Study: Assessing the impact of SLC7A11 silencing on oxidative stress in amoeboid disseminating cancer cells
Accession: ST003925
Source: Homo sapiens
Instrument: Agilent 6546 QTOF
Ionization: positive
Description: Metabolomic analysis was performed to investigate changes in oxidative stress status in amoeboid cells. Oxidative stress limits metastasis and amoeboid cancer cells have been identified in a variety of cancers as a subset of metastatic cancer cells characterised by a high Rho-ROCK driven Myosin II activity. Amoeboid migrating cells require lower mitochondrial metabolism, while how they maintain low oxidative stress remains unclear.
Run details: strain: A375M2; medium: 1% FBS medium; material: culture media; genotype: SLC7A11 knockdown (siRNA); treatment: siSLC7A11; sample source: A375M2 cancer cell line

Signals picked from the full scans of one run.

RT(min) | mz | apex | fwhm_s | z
11.02 | 686.229 | 1.7e5 | 14 | 1
11.02 | 454.124 | 1.6e5 | 11 | 1
11.11 | 432.142 | 3.4e5 | 9 | 1
11.12 | 337.078 | 5.8e4 | 5 | 1
11.19 | 355.059 | 1.5e5 | 21 | 1
11.26 | 309.123 | 4.0e6 | 6 | 1
11.26 | 331.105 | 1.7e6 | 6 | 1
11.26 | 174.056 | 9.8e5 | 7 | 1
11.26 | 128.051 | 6.1e5 | 7 | 1
11.26 | 253.128 | 3.8e5 | 6 | 1
11.26 | 177.100 | 3.2e5 | 7 | 1
11.26 | 263.118 | 2.6e5 | 7 | 1
11.26 | 639.220 | 2.5e5 | 6 | 1
11.26 | 136.074 | 1.3e5 | 7 | 1
11.26 | 217.061 | 1.3e5 | 7 | 1
11.26 | 683.209 | 1.3e5 | 5 | 1
11.26 | 100.038 | 9.9e4 | 7 | 1
11.26 | 347.077 | 6.7e4 | 6 | 1
11.26 | 113.028 | 6.0e4 | 6 | -
11.26 | 164.050 | 5.5e4 | 7 | 1
11.28 | 353.112 | 8.2e5 | 6 | 1
11.28 | 160.040 | 4.8e5 | 7 | 1
11.28 | 335.102 | 4.0e5 | 7 | 1
11.28 | 375.094 | 3.7e5 | 6 | 1
11.28 | 114.035 | 1.3e5 | 7 | 1
11.28 | 727.197 | 7.4e4 | 5 | 1
11.29 | 331.143 | 6.3e4 | 7 | -
11.29 | 189.068 | 5.8e4 | 8 | -
11.31 | 188.068 | 4.4e5 | 4 | -
11.31 | 284.135 | 2.1e5 | 4 | 1
11.31 | 352.122 | 1.5e5 | 4 | -
11.31 | 330.140 | 1.5e5 | 4 | -
11.31 | 132.079 | 1.0e5 | 4 | -
11.31 | 146.058 | 9.9e4 | 4 | 1
11.31 | 118.063 | 7.3e4 | 4 | -
11.31 | 158.082 | 5.5e4 | 4 | -
11.31 | 144.079 | 5.4e4 | 4 | -
11.53 | 188.068 | 1.0e5 | 6 | 1
11.53 | 284.136 | 8.8e4 | 7 | 1
11.54 | 245.125 | 1.2e6 | 6 | 1
